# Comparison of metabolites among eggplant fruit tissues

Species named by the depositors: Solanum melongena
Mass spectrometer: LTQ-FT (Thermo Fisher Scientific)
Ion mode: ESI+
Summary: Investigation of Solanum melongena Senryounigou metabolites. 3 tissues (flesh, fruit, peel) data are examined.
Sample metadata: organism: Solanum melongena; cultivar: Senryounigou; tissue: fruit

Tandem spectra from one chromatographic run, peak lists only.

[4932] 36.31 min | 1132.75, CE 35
665.21(4);859.65(1);1043.03(2);1043.64(3);1083.88(3);1101.46(100);
1102.73(5)

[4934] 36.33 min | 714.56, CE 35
516.53(3);534.50(17);552.12(2);696.42(100)

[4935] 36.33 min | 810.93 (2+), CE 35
666.15(15);680.15(54);681.17(11);722.66(21);727.69(6);736.64(100);
737.60(21);787.98(9);788.62(9);793.23(9);1065.53(8);1164.68(20);
1165.65(11);1221.64(7)

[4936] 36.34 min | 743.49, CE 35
335.26(12);373.36(11);571.49(100);601.58(32);602.94(7);607.48(14);
608.42(9);629.41(10);630.69(8);655.83(11);693.60(14);696.46(7);
724.27(10);725.30(18)

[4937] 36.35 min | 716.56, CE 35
517.64(1);534.46(11);535.42(12);536.50(2);551.97(3);553.06(4);
573.46(1);575.54(2);696.37(55);697.42(100);698.47(19)

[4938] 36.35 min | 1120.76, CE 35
648.45(7);665.43(28);666.49(31);764.00(6);891.35(5);892.85(15);
893.64(10);1043.54(10);1044.58(50);1084.03(9);1084.93(9);1101.46(32);
1102.56(100);1103.50(8)

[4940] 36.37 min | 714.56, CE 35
516.50(3);534.43(16);552.05(2);696.44(100)

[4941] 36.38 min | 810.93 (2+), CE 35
666.15(18);680.08(59);681.07(11);722.38(8);723.08(10);736.66(100);
737.59(16);787.88(6);788.64(9);793.26(7);1065.49(9);1164.65(17);
1165.66(12);1221.71(10)

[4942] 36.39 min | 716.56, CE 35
517.52(1);534.42(11);535.45(13);536.55(2);552.06(5);553.14(3);
573.47(1);575.67(1);696.43(60);697.45(100);698.46(18)

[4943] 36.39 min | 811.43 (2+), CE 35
666.17(16);679.86(26);680.54(31);681.47(5);722.68(13);736.66(100);
737.61(19);788.14(16);793.27(5);1065.50(7);1164.62(16);1165.62(11);
1221.69(8);1222.60(6)

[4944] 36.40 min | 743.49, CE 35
373.49(10);374.56(5);493.83(6);571.57(100);599.73(5);600.44(8);
601.63(13);602.64(13);607.45(8);629.52(7);655.92(16);656.77(7);
693.65(25);725.16(17)

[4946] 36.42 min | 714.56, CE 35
516.59(3);534.44(17);552.38(1);696.41(100)

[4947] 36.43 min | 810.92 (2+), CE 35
666.05(18);680.14(64);681.09(11);722.42(10);723.16(9);736.65(100);
737.58(23);788.18(23);793.34(8);1065.57(8);1164.58(22);1165.62(13);
1221.64(8);1222.64(6)

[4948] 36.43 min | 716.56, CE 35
517.53(2);534.41(12);535.43(14);536.53(2);551.72(1);552.43(4);
553.31(3);573.56(1);575.56(2);696.44(60);697.46(100);698.53(20)

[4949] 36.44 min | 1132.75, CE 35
665.37(4);892.50(2);1043.39(8);1101.46(100);1102.33(6)

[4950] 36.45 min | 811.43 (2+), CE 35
665.93(8);666.59(8);680.11(44);681.09(12);722.40(6);723.01(6);
736.71(100);737.79(18);788.20(17);793.24(7);1065.59(9);1164.65(18);
1165.66(10);1221.72(8)

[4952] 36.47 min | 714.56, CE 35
516.56(2);534.38(17);551.77(2);696.39(100);697.40(2)

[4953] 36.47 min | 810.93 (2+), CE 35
665.89(10);666.69(7);680.12(60);722.66(20);728.13(6);736.62(100);
737.58(18);788.09(10);789.19(6);1065.52(8);1066.65(6);1164.63(19);
1165.64(10);1221.60(7)

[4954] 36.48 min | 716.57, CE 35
517.23(1);534.41(13);535.43(13);536.37(2);552.05(4);553.27(4);
573.56(1);575.52(2);576.49(1);696.45(64);697.46(100);698.42(19)

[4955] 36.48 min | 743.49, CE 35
261.59(7);311.31(7);426.76(9);571.53(100);600.44(10);601.39(20);
602.55(25);607.36(11);629.43(26);666.23(8);693.41(28);724.44(14);
725.38(11);730.42(8)

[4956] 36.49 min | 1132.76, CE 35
630.26(1);665.43(4);892.68(1);1043.80(3);1101.52(100);1102.47(4)

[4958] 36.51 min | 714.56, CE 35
516.52(3);534.52(16);552.19(2);696.44(100)

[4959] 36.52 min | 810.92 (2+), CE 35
666.16(20);680.09(61);681.08(13);722.60(19);727.81(8);736.66(100);
737.51(17);788.25(18);793.12(9);994.59(6);1065.53(8);1164.67(23);
1165.68(11);1221.72(12)

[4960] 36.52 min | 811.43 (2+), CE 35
666.19(25);680.16(87);681.11(17);722.41(12);723.28(23);736.39(92);
737.10(100);788.13(22);789.11(12);793.68(15);1065.59(15);1164.63(27);
1165.64(19);1221.66(16)

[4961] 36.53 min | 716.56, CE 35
517.54(2);534.41(13);535.49(13);536.53(1);552.10(4);553.09(4);
575.56(2);696.42(68);697.44(100);698.46(21)

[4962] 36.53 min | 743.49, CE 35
335.23(19);373.36(9);571.52(100);600.55(14);601.55(39);602.56(10);
607.42(21);629.43(25);630.52(13);656.07(25);656.71(10);693.31(14);
724.33(20);725.35(21)

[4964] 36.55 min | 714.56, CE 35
516.59(3);534.51(18);552.04(2);696.39(100)

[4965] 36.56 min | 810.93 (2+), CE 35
666.12(17);680.06(58);681.04(12);722.71(15);727.99(7);736.62(100);
737.62(18);788.17(16);793.22(6);794.11(7);1065.61(10);1164.62(21);
1165.64(14);1221.67(7)

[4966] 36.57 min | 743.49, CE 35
311.40(9);335.34(6);571.51(100);599.58(7);600.45(9);601.49(27);
602.47(5);607.59(14);609.56(8);629.46(12);692.65(9);693.61(6);
725.10(19);727.88(6)

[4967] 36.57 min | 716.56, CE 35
517.68(2);534.39(11);535.39(14);536.55(3);552.08(4);553.19(3);
573.49(1);575.63(3);696.41(48);697.43(100);698.50(16)

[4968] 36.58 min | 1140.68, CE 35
914.40(2);1010.57(3);1012.79(3);1053.72(3);1054.67(3);1081.65(100);
1082.66(66);1083.69(26);1084.76(4);1111.68(2);1121.75(36);1122.67(16);
1123.67(7);1124.71(3)

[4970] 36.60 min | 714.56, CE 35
516.58(2);534.45(16);552.25(2);696.41(100)

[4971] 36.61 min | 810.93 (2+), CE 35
665.92(9);666.52(9);680.13(52);681.12(9);722.62(11);727.77(6);
736.70(100);737.73(15);788.27(16);793.66(8);1065.63(8);1164.66(16);
1165.69(9);1221.62(7)

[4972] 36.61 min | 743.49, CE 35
373.64(7);571.53(100);600.66(9);601.64(39);602.59(10);607.42(10);
608.22(10);630.40(13);656.64(10);693.37(14);695.80(13);724.46(10);
725.27(11);727.96(7)

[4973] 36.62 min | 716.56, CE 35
516.62(1);534.45(12);535.45(15);536.51(2);552.12(2);553.21(4);
573.53(2);575.67(2);696.41(59);697.40(100);698.39(23)

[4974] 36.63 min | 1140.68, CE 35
1010.63(5);1011.77(2);1053.59(4);1054.58(2);1081.65(100);1082.71(58);
1083.76(25);1084.83(4);1111.67(4);1112.97(2);1121.70(38);1122.66(21);
1123.73(11);1124.78(2)

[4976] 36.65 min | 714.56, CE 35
516.58(3);534.45(16);552.16(2);696.37(100)

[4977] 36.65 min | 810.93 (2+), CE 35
666.16(18);679.85(35);680.56(34);722.63(12);727.69(5);736.63(100);
737.58(19);788.17(19);793.23(8);1065.51(7);1164.63(20);1165.61(12);
1221.67(9);1222.64(7)

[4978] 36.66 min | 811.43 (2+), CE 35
666.13(12);679.87(35);680.62(33);722.43(8);723.10(9);727.74(7);
736.68(100);737.63(18);787.97(12);793.23(11);1065.59(11);1164.62(21);
1165.64(11);1221.64(7)

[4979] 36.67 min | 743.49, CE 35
335.35(8);373.70(15);571.05(12);571.65(100);600.88(40);601.65(45);
602.52(19);607.45(17);609.48(15);629.40(12);631.56(10);710.57(8);
724.47(38);725.48(14)

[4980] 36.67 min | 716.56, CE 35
517.58(2);534.41(9);535.42(16);536.44(3);552.05(4);553.15(5);
573.50(1);575.46(2);696.47(45);697.45(100);698.50(22)

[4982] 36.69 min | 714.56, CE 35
516.58(3);534.49(17);552.09(2);696.41(100)

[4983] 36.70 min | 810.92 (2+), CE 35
665.87(8);666.69(10);680.15(54);681.10(10);722.69(15);736.68(100);
737.66(14);787.98(8);788.93(8);793.30(7);1065.53(9);1164.63(16);
1165.68(12);1222.73(6)

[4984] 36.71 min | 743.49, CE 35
335.63(11);571.47(100);572.68(13);599.53(8);600.52(19);601.53(45);
602.63(14);607.13(10);629.25(17);630.02(20);655.78(23);693.66(44);
724.79(16);727.42(9)

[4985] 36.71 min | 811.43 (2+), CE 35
666.23(17);680.18(67);681.16(10);722.65(15);727.71(8);736.67(100);
737.71(29);788.18(21);793.17(11);1065.50(9);1164.63(23);1165.67(10);
1221.71(9);1222.74(7)

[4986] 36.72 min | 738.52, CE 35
304.45(1);317.40(1);319.47(1);482.55(1);595.61(2);597.48(100);
598.47(35);626.16(1);723.97(2)

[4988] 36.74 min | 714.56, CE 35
516.49(3);534.44(17);552.05(3);696.40(100)

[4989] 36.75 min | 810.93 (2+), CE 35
665.91(15);666.63(11);680.12(59);681.12(12);722.45(8);723.12(9);
736.69(100);737.56(20);788.53(15);793.36(9);1065.58(12);1164.63(19);
1165.64(10);1221.63(10)

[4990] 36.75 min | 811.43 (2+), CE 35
666.15(18);680.12(55);681.07(13);722.40(9);723.14(9);736.64(100);
737.61(21);788.12(19);793.16(8);1065.59(7);1164.65(19);1165.74(10);
1221.55(9);1222.60(6)

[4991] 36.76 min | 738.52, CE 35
306.25(1);482.63(1);595.38(1);597.45(100);598.61(34)

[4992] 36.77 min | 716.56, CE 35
516.51(1);517.61(2);534.46(12);535.43(13);536.52(1);552.14(4);
553.10(3);573.76(2);575.64(2);696.38(55);697.44(100);698.55(16)

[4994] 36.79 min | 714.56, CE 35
516.62(3);534.42(16);552.12(2);696.42(100)

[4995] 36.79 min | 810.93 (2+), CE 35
666.07(15);667.18(5);680.13(58);681.10(7);722.50(10);723.26(7);
736.68(100);737.64(13);788.16(14);1065.60(9);1164.64(18);1165.69(8);
1221.63(9);1222.66(6)

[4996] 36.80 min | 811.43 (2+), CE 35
665.84(7);666.57(11);680.17(56);681.05(11);722.75(16);736.69(100);
737.70(17);788.24(15);793.24(8);794.14(7);1065.53(7);1164.58(17);
1165.67(11);1221.67(11)

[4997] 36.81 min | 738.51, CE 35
425.44(1);575.05(1);597.49(100);598.50(41);726.67(2)

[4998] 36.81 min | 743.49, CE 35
335.29(12);571.55(100);572.70(13);600.60(25);601.59(46);602.74(23);
607.26(9);629.55(25);630.48(19);655.73(12);694.52(16);724.28(10);
725.18(18);726.15(7)

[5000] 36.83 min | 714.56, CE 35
516.60(2);534.45(15);552.23(2);696.45(100)

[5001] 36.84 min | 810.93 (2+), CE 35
665.95(11);666.62(10);680.12(65);681.12(13);722.51(10);723.40(9);
736.66(100);737.61(21);788.13(11);788.93(6);1065.57(8);1164.63(21);
1165.66(9);1221.68(9)

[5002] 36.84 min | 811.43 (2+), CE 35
665.95(19);666.64(14);680.12(97);722.78(25);727.85(14);736.45(100);
737.10(88);738.02(13);787.87(17);788.59(17);1065.55(13);1164.64(32);
1165.68(22);1221.63(13)

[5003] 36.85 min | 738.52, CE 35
304.36(1);595.79(2);597.51(100);598.64(27)
